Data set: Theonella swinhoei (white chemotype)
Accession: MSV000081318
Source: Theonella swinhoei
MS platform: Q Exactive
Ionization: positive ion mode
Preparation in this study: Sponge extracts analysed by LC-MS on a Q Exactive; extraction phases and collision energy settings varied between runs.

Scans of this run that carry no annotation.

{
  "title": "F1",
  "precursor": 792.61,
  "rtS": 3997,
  "peakList": [[175.1329,999],[233.1744,379],[227.2001,294],[176.1375,106],[299.0607,65],[184.0733,57],[355.0704,55],[309.2264,49],[255.2318,45],[425.3133,44]]
}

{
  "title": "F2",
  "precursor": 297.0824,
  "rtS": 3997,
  "peakList": [[130.1592,999],[131.1626,116],[144.1747,111],[283.0297,108],[88.1127,29],[116.1437,27],[284.0302,26],[281.0508,25]]
}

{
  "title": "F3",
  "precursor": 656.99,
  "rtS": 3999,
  "peakList": [[227.2005,999],[175.1328,261],[157.1226,111],[228.2037,107],[233.1748,101],[255.2309,68],[654.5410,23],[177.1124,22],[176.1364,21]]
}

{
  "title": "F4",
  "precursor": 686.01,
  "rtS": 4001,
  "peakList": [[359.0280,999],[285.0092,697],[175.1330,540],[149.0234,499],[355.0695,450],[360.0286,443],[299.0614,370],[225.0427,352],[361.0259,341],[286.0094,271]]
}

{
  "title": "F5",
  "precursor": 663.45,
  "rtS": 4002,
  "peakList": [[495.2657,999],[439.2029,386],[496.2689,374],[551.3286,192],[440.2061,119],[552.3315,79],[383.1405,74],[175.1329,72],[227.2003,71],[497.2727,56]]
}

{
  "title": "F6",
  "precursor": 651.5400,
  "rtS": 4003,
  "peakList": [[651.5342,999],[175.1329,351],[261.2575,252],[649.5204,149],[233.1745,141],[227.2003,134],[157.1223,131],[405.2989,117],[363.2890,110],[359.0284,105]]
}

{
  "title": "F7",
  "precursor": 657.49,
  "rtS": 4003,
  "peakList": [[227.2004,999],[175.1329,447],[157.1222,201],[233.1745,191],[228.2038,166],[159.1379,56],[176.1364,45],[291.2163,41],[255.2322,41],[563.3802,37]]
}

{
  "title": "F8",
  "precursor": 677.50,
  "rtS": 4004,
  "peakList": [[175.1328,999],[157.1223,417],[233.1745,390],[227.2002,242],[288.2896,231],[247.2055,172],[149.0235,153],[291.2346,133],[176.1360,118],[159.1379,97]]
}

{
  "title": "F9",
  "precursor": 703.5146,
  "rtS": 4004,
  "peakList": [[312.3257,999],[175.1329,846],[227.2004,757],[149.0233,546],[233.1745,352],[157.1223,318],[313.3291,289],[299.0613,186],[355.0698,178],[285.0096,164]]
}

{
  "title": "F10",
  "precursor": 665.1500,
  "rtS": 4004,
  "peakList": [[495.2656,999],[496.2690,431],[439.2029,419],[359.0281,398],[551.3287,172],[175.1329,147],[440.2062,143],[383.1400,113],[227.2003,97],[552.3328,92]]
}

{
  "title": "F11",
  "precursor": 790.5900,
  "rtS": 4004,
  "peakList": [[175.1329,999],[233.1746,489],[227.2004,483],[309.2791,187],[283.2631,128],[299.0605,117],[255.2313,106],[367.2710,67],[228.2036,67],[376.3943,65]]
}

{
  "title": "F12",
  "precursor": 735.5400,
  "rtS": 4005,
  "peakList": [[184.0732,999],[175.1329,270],[227.2002,238],[255.2315,137],[157.1223,107],[233.1744,104],[185.0769,75],[495.2670,58],[341.3040,44],[551.3286,32]]
}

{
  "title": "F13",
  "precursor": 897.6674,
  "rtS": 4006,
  "peakList": [[175.1329,999],[157.1223,505],[233.1746,391],[285.0096,189],[299.0616,151],[130.1592,141],[359.0275,136],[737.5005,135],[159.1379,114],[176.1358,97]]
}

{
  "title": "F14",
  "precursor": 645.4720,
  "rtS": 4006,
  "peakList": [[175.1330,999],[227.2005,461],[157.1224,356],[233.1746,311],[149.0231,263],[255.2316,197],[441.2901,138],[256.2349,122],[176.1365,117],[256.2634,115]]
}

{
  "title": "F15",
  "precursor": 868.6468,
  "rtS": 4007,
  "peakList": [[175.1328,999],[157.1223,539],[233.1746,458],[227.2003,339],[255.2318,151],[149.0225,142],[130.1591,125],[159.1381,123],[795.5425,102],[679.4600,90]]
}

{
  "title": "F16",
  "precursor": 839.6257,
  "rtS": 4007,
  "peakList": [[117.0913,999],[175.1329,609],[227.2005,447],[157.1224,327],[149.0233,252],[233.1745,207],[679.4582,90],[621.4238,89],[447.2914,81],[563.3787,80]]
}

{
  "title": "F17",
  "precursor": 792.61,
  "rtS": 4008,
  "peakList": [[175.1329,999],[233.1743,417],[227.2008,259],[621.4129,86],[176.1362,70],[355.0675,63],[447.2904,60],[737.5012,60],[184.0737,59],[299.0596,58]]
}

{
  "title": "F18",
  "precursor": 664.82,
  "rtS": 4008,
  "peakList": [[495.2656,999],[439.2031,426],[496.2689,414],[359.0281,301],[551.3286,170],[440.2063,159],[175.1329,159],[227.2004,125],[383.1403,96],[497.2716,87]]
}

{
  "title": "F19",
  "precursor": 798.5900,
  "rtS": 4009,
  "peakList": [[167.0338,999],[796.5464,263],[227.2000,191],[175.1330,144],[168.0375,88],[233.1753,86],[795.5439,46],[228.2039,45],[447.2921,45],[279.1587,44]]
}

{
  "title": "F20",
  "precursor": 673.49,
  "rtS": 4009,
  "peakList": [[227.2005,999],[149.0234,255],[228.2039,170],[175.1329,119],[233.1749,49],[157.1223,43],[285.0099,35],[287.0059,35],[284.2936,34],[357.0689,31]]
}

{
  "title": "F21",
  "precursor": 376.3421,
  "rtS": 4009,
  "peakList": [[71.0863,999],[57.0707,861],[95.0860,769],[85.1018,723],[81.0705,432],[109.1015,393],[97.1017,381],[341.3044,366],[83.0861,300],[73.0475,296]]
}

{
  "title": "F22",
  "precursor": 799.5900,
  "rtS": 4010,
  "peakList": [[167.0339,999],[175.1330,182],[168.0372,116],[233.1747,82],[227.2003,67],[797.5505,50],[279.1582,34],[228.2040,27],[737.5022,26],[795.5424,25]]
}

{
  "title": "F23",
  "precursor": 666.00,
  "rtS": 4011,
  "peakList": [[359.0280,999],[495.2655,827],[496.2688,573],[439.2027,364],[285.0092,245],[360.0283,242],[175.1329,226],[440.2061,207],[225.0427,179],[239.0947,161]]
}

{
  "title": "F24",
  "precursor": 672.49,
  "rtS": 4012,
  "peakList": [[227.2004,999],[149.0233,432],[228.2038,169],[175.1329,124],[233.1749,51],[157.1223,48],[167.0340,40],[285.0092,39],[150.0268,38],[299.0607,31]]
}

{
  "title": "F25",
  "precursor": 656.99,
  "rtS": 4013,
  "peakList": [[227.2003,999],[175.1329,370],[157.1224,190],[233.1744,172],[228.2035,117],[255.2315,58],[149.0233,49],[176.1363,42],[159.1379,36],[447.2904,35]]
}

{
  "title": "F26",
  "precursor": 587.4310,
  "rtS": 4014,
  "peakList": [[227.2003,999],[228.2037,845],[175.1329,322],[130.1592,148],[229.2064,141],[157.1222,132],[199.1691,111],[233.1740,97],[313.2730,72],[133.0859,70]]
}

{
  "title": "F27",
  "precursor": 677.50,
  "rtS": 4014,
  "peakList": [[175.1329,999],[157.1224,436],[233.1746,411],[227.2003,224],[288.2894,202],[149.0233,185],[247.2054,175],[278.2841,137],[291.2355,129],[176.1361,126]]
}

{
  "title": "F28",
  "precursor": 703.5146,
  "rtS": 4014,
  "peakList": [[312.3258,999],[175.1328,995],[227.2003,680],[149.0233,607],[233.1746,399],[157.1223,345],[313.3290,287],[679.4593,152],[299.0615,144],[505.3339,139]]
}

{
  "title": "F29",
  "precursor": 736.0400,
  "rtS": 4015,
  "peakList": [[184.0733,999],[227.2003,350],[175.1329,311],[255.2316,165],[157.1223,143],[233.1742,123],[185.0767,77],[228.2039,53],[341.3052,39],[176.1363,36]]
}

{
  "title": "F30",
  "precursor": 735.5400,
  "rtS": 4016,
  "peakList": [[184.0733,999],[227.2004,588],[175.1329,514],[233.1745,217],[157.1223,200],[255.2317,194],[228.2039,84],[185.0770,69],[341.3048,68],[291.2168,52]]
}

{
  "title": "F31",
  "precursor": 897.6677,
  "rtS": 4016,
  "peakList": [[175.1329,999],[157.1223,456],[233.1747,344],[130.1591,163],[285.0095,146],[299.0600,119],[359.0285,119],[159.1380,118],[795.5452,114],[853.5782,95]]
}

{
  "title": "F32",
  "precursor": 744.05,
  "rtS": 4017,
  "peakList": [[299.0614,999],[184.0733,602],[175.1329,555],[300.0619,479],[359.0281,432],[227.2004,431],[285.0089,416],[301.0591,334],[360.0284,273],[355.0693,265]]
}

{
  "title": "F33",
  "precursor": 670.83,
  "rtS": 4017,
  "peakList": [[227.2004,999],[149.0233,295],[175.1329,116],[285.0092,97],[359.0282,72],[355.0696,67],[361.0259,66],[299.0614,64],[360.0286,58],[233.1745,56]]
}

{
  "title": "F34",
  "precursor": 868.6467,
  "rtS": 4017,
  "peakList": [[175.1328,999],[157.1222,524],[233.1742,390],[227.2004,331],[255.2315,208],[149.0231,142],[159.1378,101],[176.1365,94],[130.1593,93],[291.2158,92]]
}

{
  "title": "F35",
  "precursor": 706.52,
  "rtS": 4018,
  "peakList": [[227.2002,999],[184.0732,856],[175.1329,285],[495.2670,217],[157.1220,148],[551.3311,142],[233.1743,94],[316.3189,86],[199.1686,82],[149.0235,79]]
}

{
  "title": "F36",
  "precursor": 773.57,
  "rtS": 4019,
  "peakList": [[175.1329,999],[413.2651,547],[233.1749,449],[184.0732,353],[383.2028,219],[414.2680,184],[563.3755,148],[299.0613,147],[255.2315,145],[301.1405,141]]
}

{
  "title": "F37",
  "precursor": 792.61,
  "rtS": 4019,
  "peakList": [[175.1329,999],[233.1744,396],[227.1998,243],[176.1364,121],[234.1772,65],[291.2157,54],[309.2257,54],[283.2628,50],[251.1846,46],[621.4217,39]]
}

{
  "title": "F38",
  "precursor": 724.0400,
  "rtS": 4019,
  "peakList": [[495.2654,999],[175.1328,778],[551.3289,420],[227.2004,349],[157.1221,341],[496.2689,315],[233.1741,301],[199.1692,270],[184.0731,241],[722.4730,227]]
}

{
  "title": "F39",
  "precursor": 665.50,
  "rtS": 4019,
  "peakList": [[495.2655,999],[496.2690,479],[439.2027,441],[359.0278,389],[175.1328,186],[440.2061,168],[551.3278,165],[227.2005,116],[497.2711,107],[383.1404,106]]
}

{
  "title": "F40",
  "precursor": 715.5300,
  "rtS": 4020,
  "peakList": [[227.2003,999],[175.1328,190],[228.2037,119],[233.1744,84],[157.1222,78],[149.0233,40],[159.1378,24],[283.2623,22],[176.1362,20]]
}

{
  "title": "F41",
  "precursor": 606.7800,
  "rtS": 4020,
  "peakList": [[175.1328,999],[285.0092,655],[157.1222,516],[355.0694,510],[133.0859,437],[359.0276,436],[233.1744,358],[227.2002,278],[299.0614,254],[309.2778,226]]
}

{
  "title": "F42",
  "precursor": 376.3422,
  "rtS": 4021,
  "peakList": [[71.0863,999],[57.0707,880],[95.0860,753],[85.1017,701],[81.0705,438],[109.1015,417],[97.1016,368],[341.3044,347],[83.0861,346],[129.0183,248]]
}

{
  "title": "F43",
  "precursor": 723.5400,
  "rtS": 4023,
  "peakList": [[175.1329,999],[495.2657,518],[233.1746,401],[157.1224,399],[184.0734,311],[721.4733,282],[227.2003,254],[551.3277,225],[496.2691,196],[199.1690,186]]
}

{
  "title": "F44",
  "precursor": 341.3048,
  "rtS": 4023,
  "peakList": [[57.0707,999],[71.0863,831],[95.0860,509],[85.1018,485],[69.0707,472],[83.0861,430],[97.1016,377],[81.0705,376],[109.1015,270],[130.1592,222]]
}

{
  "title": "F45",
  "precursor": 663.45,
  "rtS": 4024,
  "peakList": [[495.2654,999],[439.2026,383],[496.2686,362],[551.3281,184],[175.1328,114],[440.2062,109],[227.2001,85],[552.3323,72],[383.1396,71],[497.2723,57]]
}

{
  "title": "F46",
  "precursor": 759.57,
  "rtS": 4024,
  "peakList": [[227.2002,999],[184.0732,613],[175.1328,306],[299.0612,275],[359.0277,218],[758.0183,175],[285.0089,172],[757.5219,171],[233.1744,149],[228.2034,123]]
}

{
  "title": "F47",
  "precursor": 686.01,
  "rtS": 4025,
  "peakList": [[175.1329,999],[359.0280,979],[149.0234,914],[285.0093,747],[360.0285,495],[355.0692,453],[299.0616,423],[157.1224,410],[225.0426,410],[233.1745,400]]
}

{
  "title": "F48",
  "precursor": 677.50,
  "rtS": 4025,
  "peakList": [[175.1329,999],[157.1224,458],[233.1745,443],[288.2892,272],[227.2005,203],[149.0233,188],[278.2835,165],[247.2050,165],[291.2294,145],[176.1361,128]]
}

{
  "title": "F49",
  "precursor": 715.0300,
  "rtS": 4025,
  "peakList": [[227.2004,999],[175.1329,263],[233.1747,125],[157.1224,111],[149.0234,67],[228.2038,53],[176.1364,35],[159.1379,30],[291.2174,29],[283.2631,28]]
}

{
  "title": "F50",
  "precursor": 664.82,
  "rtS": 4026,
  "peakList": [[495.2655,999],[439.2029,412],[496.2691,412],[175.1328,188],[551.3286,168],[359.0279,157],[440.2063,144],[227.2002,100],[383.1403,92],[552.3318,90]]
}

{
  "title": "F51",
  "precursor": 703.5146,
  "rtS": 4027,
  "peakList": [[175.1329,999],[312.3257,816],[227.2004,612],[149.0233,602],[233.1745,436],[157.1223,385],[313.3289,203],[679.4611,154],[621.4186,150],[228.2039,134]]
}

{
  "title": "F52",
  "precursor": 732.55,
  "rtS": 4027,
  "peakList": [[184.0733,999],[175.1329,252],[233.1745,127],[157.1222,78],[341.3048,41],[255.2314,40],[340.3575,31],[159.1377,22],[291.2157,20]]
}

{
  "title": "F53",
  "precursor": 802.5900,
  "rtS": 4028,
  "peakList": [[413.2655,999],[301.1405,281],[414.2686,199],[227.2002,122],[175.1328,103],[189.0156,48],[233.1744,41],[167.0338,36],[171.0051,32],[302.1435,32]]
}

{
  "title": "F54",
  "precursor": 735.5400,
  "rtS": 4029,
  "peakList": [[184.0733,999],[175.1328,519],[227.2003,472],[157.1223,218],[233.1744,216],[255.2315,171],[341.3039,81],[185.0768,65],[228.2037,64],[176.1363,55]]
}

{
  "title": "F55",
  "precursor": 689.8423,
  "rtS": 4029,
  "peakList": [[175.1329,999],[227.2006,486],[233.1747,399],[157.1224,357],[149.0233,262],[255.2321,128],[184.0729,107],[291.2135,98],[301.1410,91],[159.1377,85]]
}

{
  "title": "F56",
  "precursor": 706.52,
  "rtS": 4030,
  "peakList": [[227.2003,999],[233.1743,339],[316.3207,155],[341.3040,133],[199.1691,122],[313.2728,117],[291.2144,87],[255.2321,79],[309.2273,68],[495.2633,57]]
}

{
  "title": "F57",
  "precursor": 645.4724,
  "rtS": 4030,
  "peakList": [[175.1329,999],[157.1223,462],[233.1742,409],[227.2002,291],[149.0233,264],[505.3343,141],[621.4156,136],[255.2317,128],[563.3738,120],[176.1359,104]]
}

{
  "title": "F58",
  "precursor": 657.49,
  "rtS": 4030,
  "peakList": [[227.2004,999],[175.1329,559],[157.1223,246],[233.1747,232],[228.2038,177],[176.1363,64],[291.2164,60],[159.1378,53],[149.0233,47],[447.2933,45]]
}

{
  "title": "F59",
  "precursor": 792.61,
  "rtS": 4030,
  "peakList": [[175.1329,999],[233.1747,528],[227.2005,209],[176.1360,132],[291.2159,100],[283.2624,84],[299.0625,46],[309.2771,46],[184.0731,40],[309.2271,39]]
}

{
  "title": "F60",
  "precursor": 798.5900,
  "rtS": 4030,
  "peakList": [[167.0338,999],[227.2005,136],[175.1328,133],[796.5437,131],[168.0373,75],[233.1739,63],[279.1580,42],[795.5443,32]]
}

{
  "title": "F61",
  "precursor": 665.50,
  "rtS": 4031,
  "peakList": [[495.2655,999],[496.2690,512],[439.2029,469],[359.0282,282],[175.1328,244],[551.3295,176],[440.2061,163],[227.2006,117],[157.1225,113],[552.3299,108]]
}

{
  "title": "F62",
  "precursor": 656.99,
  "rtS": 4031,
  "peakList": [[227.2003,999],[175.1328,295],[228.2045,139],[157.1223,132],[233.1750,118],[255.2319,71],[505.3346,47],[655.3278,46]]
}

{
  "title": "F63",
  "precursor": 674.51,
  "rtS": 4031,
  "peakList": [[227.2003,999],[149.0233,310],[228.2037,192],[175.1329,134],[233.1749,63],[157.1220,43],[150.0272,35],[229.2057,35],[167.0341,29],[284.2943,28]]
}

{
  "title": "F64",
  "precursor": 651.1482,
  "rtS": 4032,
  "peakList": [[175.1329,999],[227.2004,459],[157.1223,408],[233.1746,390],[171.1379,352],[309.2787,202],[149.0236,126],[176.1364,113],[359.0284,112],[261.2573,104]]
}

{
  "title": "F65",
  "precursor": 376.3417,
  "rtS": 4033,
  "peakList": [[71.0863,999],[57.0707,930],[95.0861,780],[85.1018,717],[81.0705,474],[109.1015,434],[341.3045,402],[97.1017,391],[83.0861,334],[129.0184,293]]
}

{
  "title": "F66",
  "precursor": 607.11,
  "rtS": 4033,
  "peakList": [[175.1328,999],[285.0090,491],[157.1222,461],[133.0859,450],[233.1745,419],[355.0695,315],[359.0271,261],[227.1999,236],[171.1383,163],[130.1591,161]]
}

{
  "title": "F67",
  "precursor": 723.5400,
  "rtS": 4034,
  "peakList": [[175.1329,999],[495.2659,587],[157.1223,427],[233.1746,401],[184.0734,326],[227.2004,310],[551.3273,228],[199.1693,209],[721.4680,207],[496.2706,203]]
}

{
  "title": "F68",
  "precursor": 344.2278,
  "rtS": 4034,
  "peakList": [[89.0603,999],[133.0860,386],[98.9846,380],[174.9922,46],[90.0636,45],[177.1124,44],[87.0447,43],[130.1591,29],[134.0893,26],[71.0863,24]]
}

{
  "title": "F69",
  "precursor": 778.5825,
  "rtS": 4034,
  "peakList": [[175.1328,999],[227.2003,659],[233.1746,507],[167.0339,406],[255.2317,325],[737.5013,181],[679.4602,170],[505.3350,166],[447.2936,152],[621.4167,138]]
}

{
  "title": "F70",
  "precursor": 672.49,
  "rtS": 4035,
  "peakList": [[227.2005,999],[149.0234,232],[228.2039,169],[175.1329,115],[233.1745,46],[157.1224,37],[670.9588,27],[670.4476,22],[167.0343,21]]
}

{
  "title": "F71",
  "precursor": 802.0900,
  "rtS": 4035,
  "peakList": [[413.2659,999],[301.1407,276],[167.0339,127],[414.2695,121],[175.1329,113],[227.2006,60],[233.1745,47],[189.0160,38],[168.0372,34],[171.0055,31]]
}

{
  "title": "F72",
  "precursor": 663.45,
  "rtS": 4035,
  "peakList": [[495.2656,999],[496.2686,390],[439.2029,373],[551.3284,195],[175.1328,150],[440.2058,105],[552.3315,90],[227.2002,83],[497.2726,69],[383.1407,67]]
}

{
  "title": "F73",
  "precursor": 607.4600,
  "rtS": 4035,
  "peakList": [[175.1328,999],[133.0860,515],[157.1222,466],[285.0094,444],[233.1745,359],[355.0691,314],[227.2000,264],[359.0276,252],[171.1379,220],[309.2781,196]]
}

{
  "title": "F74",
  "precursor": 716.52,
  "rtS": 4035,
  "peakList": [[227.2005,999],[175.1329,178],[228.2038,164],[233.1747,83],[157.1223,70],[184.0732,55],[149.0231,37],[679.4561,35],[505.3339,29],[447.2939,28]]
}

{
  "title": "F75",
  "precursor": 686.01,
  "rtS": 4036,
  "peakList": [[175.1329,999],[359.0279,986],[149.0234,659],[285.0095,585],[157.1223,496],[355.0697,424],[233.1748,414],[360.0292,380],[299.0615,379],[460.3609,351]]
}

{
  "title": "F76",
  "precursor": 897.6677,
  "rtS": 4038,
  "peakList": [[175.1329,999],[157.1223,467],[233.1749,377],[679.4575,211],[853.5851,210],[795.5381,192],[737.5026,161],[505.3383,161],[563.3772,158],[621.4162,158]]
}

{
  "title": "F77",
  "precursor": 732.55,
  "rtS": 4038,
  "peakList": [[184.0733,999],[175.1328,291],[233.1745,151],[157.1224,115],[341.3041,61],[255.2320,52],[340.3568,47],[176.1360,30],[159.1378,27],[291.2159,23]]
}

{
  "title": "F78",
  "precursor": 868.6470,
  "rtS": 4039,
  "peakList": [[175.1329,999],[157.1223,425],[233.1751,358],[227.2006,227],[679.4583,188],[149.0231,184],[853.5847,173],[255.2309,166],[737.5035,162],[563.3761,143]]
}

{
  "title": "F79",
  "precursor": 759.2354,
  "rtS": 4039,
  "peakList": [[227.2004,999],[184.0733,595],[175.1328,317],[299.0614,195],[233.1745,155],[359.0282,150],[285.0094,120],[228.2037,115],[757.5225,113],[157.1223,100]]
}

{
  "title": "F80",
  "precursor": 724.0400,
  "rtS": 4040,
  "peakList": [[175.1328,999],[495.2653,529],[233.1744,462],[157.1222,445],[227.2004,301],[184.0733,219],[199.1692,200],[551.3290,196],[496.2692,191],[447.2910,190]]
}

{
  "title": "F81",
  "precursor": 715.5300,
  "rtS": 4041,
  "peakList": [[227.2005,999],[175.1330,236],[228.2039,128],[233.1745,110],[157.1224,104],[149.0234,65],[283.2631,25],[159.1380,24],[563.3770,23],[291.2163,22]]
}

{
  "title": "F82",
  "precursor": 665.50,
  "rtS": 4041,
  "peakList": [[495.2658,999],[496.2689,489],[439.2030,432],[175.1330,217],[359.0281,204],[551.3286,185],[440.2064,158],[227.2006,125],[383.1403,110],[552.3315,107]]
}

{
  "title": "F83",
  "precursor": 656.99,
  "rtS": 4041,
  "peakList": [[227.2005,999],[175.1329,473],[157.1223,218],[233.1746,194],[228.2038,120],[255.2313,57],[159.1380,49],[176.1365,48],[149.0234,46],[291.2152,43]]
}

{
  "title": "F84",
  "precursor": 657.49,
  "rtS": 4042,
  "peakList": [[227.2005,999],[175.1330,557],[157.1224,252],[233.1748,235],[228.2040,171],[176.1364,64],[291.2167,55],[563.3751,50],[255.2322,50],[159.1380,49]]
}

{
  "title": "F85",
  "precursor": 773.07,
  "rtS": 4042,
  "peakList": [[175.1329,999],[413.2656,670],[233.1746,524],[184.0735,463],[383.2044,369],[414.2686,254],[301.1406,222],[771.4839,165],[255.2324,133],[291.2157,115]]
}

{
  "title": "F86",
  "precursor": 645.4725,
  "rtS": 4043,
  "peakList": [[175.1329,999],[157.1224,438],[227.2008,407],[233.1745,345],[149.0235,213],[176.1365,123],[255.2320,109],[621.4172,87],[447.2906,83],[291.2152,81]]
}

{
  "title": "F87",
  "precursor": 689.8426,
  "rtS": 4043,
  "peakList": [[175.1330,999],[227.2005,524],[233.1747,493],[157.1224,426],[149.0235,377],[255.2318,143],[291.2164,119],[176.1365,110],[159.1378,108],[575.5010,86]]
}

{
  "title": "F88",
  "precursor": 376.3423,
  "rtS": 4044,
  "peakList": [[71.0863,999],[57.0707,919],[95.0861,799],[85.1018,761],[81.0705,461],[109.1015,442],[341.3047,397],[97.1017,358],[83.0861,321],[129.0184,298]]
}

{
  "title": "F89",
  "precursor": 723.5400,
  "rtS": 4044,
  "peakList": [[175.1329,999],[495.2657,460],[157.1223,456],[233.1745,447],[227.2005,257],[184.0733,246],[551.3282,209],[721.4738,179],[496.2693,165],[199.1692,158]]
}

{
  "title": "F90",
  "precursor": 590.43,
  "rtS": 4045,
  "peakList": [[175.1329,999],[233.1748,411],[247.2060,204],[291.2350,175],[413.2667,173],[227.2001,138],[176.1359,133],[355.0692,108],[165.0909,104],[285.0085,101]]
}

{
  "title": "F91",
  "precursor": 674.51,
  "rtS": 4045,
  "peakList": [[227.2004,999],[149.0234,345],[228.2038,202],[175.1329,172],[233.1745,75],[157.1225,58],[150.0267,42],[284.2950,38],[167.0337,25],[255.2314,22]]
}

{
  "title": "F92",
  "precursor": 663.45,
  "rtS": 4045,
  "peakList": [[495.2655,999],[439.2028,416],[496.2686,364],[551.3282,192],[175.1328,145],[440.2063,111],[383.1401,87],[227.2004,82],[552.3313,77],[497.2715,63]]
}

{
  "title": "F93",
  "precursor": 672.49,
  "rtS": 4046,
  "peakList": [[227.2003,999],[149.0233,309],[228.2038,164],[175.1328,129],[233.1743,57],[157.1222,45],[150.0266,26],[167.0337,24],[670.4492,23]]
}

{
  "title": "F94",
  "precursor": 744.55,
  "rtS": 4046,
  "peakList": [[184.0733,999],[175.1329,410],[299.0615,320],[413.2658,283],[227.2002,272],[359.0275,197],[300.0617,196],[233.1744,163],[285.0084,158],[157.1222,152]]
}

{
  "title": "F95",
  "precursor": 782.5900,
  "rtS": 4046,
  "peakList": [[393.2971,999],[175.1328,619],[413.2657,488],[621.4163,339],[505.3344,334],[447.2927,329],[679.4600,328],[563.3771,310],[737.5009,285],[389.2505,273]]
}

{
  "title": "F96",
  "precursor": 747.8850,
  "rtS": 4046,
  "peakList": [[184.0733,999],[175.1329,284],[233.1746,133],[157.1223,97],[227.2005,91],[185.0771,69],[737.5015,35],[505.3340,31],[447.2918,30],[413.2659,28]]
}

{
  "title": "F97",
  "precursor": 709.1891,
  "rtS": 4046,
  "peakList": [[175.1329,999],[227.2004,899],[233.1744,473],[157.1223,410],[228.2039,147],[184.0733,135],[149.0234,124],[159.1380,110],[176.1363,107],[199.1692,106]]
}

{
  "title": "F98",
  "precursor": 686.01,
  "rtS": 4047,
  "peakList": [[149.0233,999],[175.1328,935],[359.0280,597],[157.1223,442],[233.1742,417],[460.3594,413],[285.0092,404],[255.2314,372],[446.3837,295],[360.0288,281]]
}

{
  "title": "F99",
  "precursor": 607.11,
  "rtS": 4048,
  "peakList": [[175.1328,999],[157.1223,499],[133.0860,453],[233.1748,370],[285.0094,361],[355.0697,271],[227.2002,228],[309.2789,171],[171.1378,170],[149.0234,151]]
}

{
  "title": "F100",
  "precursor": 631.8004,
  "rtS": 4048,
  "peakList": [[175.1329,999],[227.2004,875],[228.2038,612],[149.0233,465],[157.1223,437],[233.1746,397],[133.0861,198],[244.2633,160],[229.2066,148],[176.1361,97]]
}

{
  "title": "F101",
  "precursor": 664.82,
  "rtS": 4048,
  "peakList": [[495.2653,999],[496.2686,434],[439.2026,416],[551.3282,185],[440.2062,152],[175.1328,117],[497.2715,112],[552.3325,95],[227.2003,88],[383.1403,85]]
}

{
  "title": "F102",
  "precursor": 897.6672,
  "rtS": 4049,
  "peakList": [[175.1329,999],[157.1222,554],[233.1746,421],[795.5400,142],[621.4217,131],[130.1595,119],[679.4608,116],[563.3771,115],[853.5876,105],[159.1381,102]]
}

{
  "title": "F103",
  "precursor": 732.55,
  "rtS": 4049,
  "peakList": [[184.0734,999],[175.1329,287],[233.1746,141],[157.1223,95],[255.2316,41],[341.3041,36],[159.1376,30],[340.3564,29],[291.2149,26],[234.1782,21]]
}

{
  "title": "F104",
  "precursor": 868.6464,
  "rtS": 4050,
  "peakList": [[175.1329,999],[157.1224,430],[233.1748,305],[227.2009,191],[255.2306,136],[176.1364,106],[737.5034,104],[149.0235,94],[159.1381,88],[621.4182,85]]
}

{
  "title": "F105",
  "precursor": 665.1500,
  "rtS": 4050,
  "peakList": [[495.2657,999],[496.2689,422],[439.2031,400],[175.1329,192],[551.3286,155],[440.2064,152],[359.0279,125],[383.1408,113],[227.2003,99],[497.2718,91]]
}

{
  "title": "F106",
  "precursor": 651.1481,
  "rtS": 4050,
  "peakList": [[175.1329,999],[233.1746,440],[157.1222,423],[227.2007,420],[171.1383,288],[309.2784,212],[149.0235,110],[176.1363,105],[263.0805,95],[359.0263,94]]
}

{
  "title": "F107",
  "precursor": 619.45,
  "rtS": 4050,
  "peakList": [[175.1329,999],[157.1225,420],[227.2005,395],[233.1740,374],[149.0234,143],[133.0860,133],[563.3791,106],[176.1363,67],[229.1406,66],[447.2913,59]]
}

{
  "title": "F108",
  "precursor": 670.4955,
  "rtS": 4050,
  "peakList": [[227.2004,999],[149.0233,184],[175.1329,106],[233.1744,49],[157.1223,36],[285.0087,35],[283.2630,32],[299.0612,32],[355.0702,30],[361.0247,29]]
}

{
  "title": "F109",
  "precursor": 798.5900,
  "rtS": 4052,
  "peakList": [[167.0338,999],[796.5477,220],[175.1330,203],[227.2005,164],[233.1744,99],[168.0374,92],[795.5438,81],[621.4201,50],[737.4984,28],[505.3362,27]]
}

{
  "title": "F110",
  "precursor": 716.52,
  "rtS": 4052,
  "peakList": [[227.2004,999],[175.1329,265],[228.2038,139],[157.1223,114],[233.1748,112],[149.0234,66],[184.0736,37],[621.4178,32],[505.3359,29],[563.3770,28]]
}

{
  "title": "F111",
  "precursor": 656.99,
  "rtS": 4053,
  "peakList": [[227.2005,999],[175.1330,447],[157.1223,242],[233.1747,203],[228.2041,117],[255.2318,54],[176.1364,53],[291.2167,50],[159.1381,42],[149.0233,41]]
}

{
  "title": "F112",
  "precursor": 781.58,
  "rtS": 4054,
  "peakList": [[175.1330,999],[393.2973,634],[227.2005,530],[233.1746,426],[255.2315,333],[413.2660,315],[621.4188,204],[679.4597,194],[737.5047,170],[505.3357,162]]
}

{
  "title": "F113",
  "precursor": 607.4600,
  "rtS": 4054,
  "peakList": [[175.1328,999],[133.0860,694],[157.1224,512],[233.1746,400],[227.2004,278],[285.0093,255],[355.0688,215],[309.2787,210],[130.1591,205],[171.1381,168]]
}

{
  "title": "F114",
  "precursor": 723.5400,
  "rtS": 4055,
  "peakList": [[175.1329,999],[233.1745,411],[157.1223,397],[184.0733,324],[495.2658,262],[227.2004,227],[721.4723,193],[679.4583,140],[551.3298,137],[199.1690,132]]
}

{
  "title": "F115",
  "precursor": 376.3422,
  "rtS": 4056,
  "peakList": [[71.0863,999],[57.0707,899],[95.0861,807],[85.1018,722],[81.0705,454],[109.1015,449],[97.1017,390],[341.3045,372],[83.0862,340],[129.0184,258]]
}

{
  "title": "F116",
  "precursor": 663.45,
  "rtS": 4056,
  "peakList": [[495.2659,999],[439.2030,382],[496.2690,355],[551.3284,187],[440.2061,119],[175.1329,98],[552.3326,80],[383.1408,75],[497.2725,65],[227.2002,54]]
}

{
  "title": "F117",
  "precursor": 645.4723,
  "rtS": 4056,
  "peakList": [[175.1330,999],[157.1224,481],[233.1745,463],[227.2004,381],[149.0231,243],[447.2917,166],[621.4178,130],[505.3323,117],[563.3760,78],[176.1362,76]]
}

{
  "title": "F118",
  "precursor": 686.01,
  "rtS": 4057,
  "peakList": [[175.1328,999],[359.0276,551],[149.0234,478],[285.0090,425],[157.1223,422],[233.1748,414],[355.0701,287],[360.0290,266],[446.3842,265],[460.3574,247]]
}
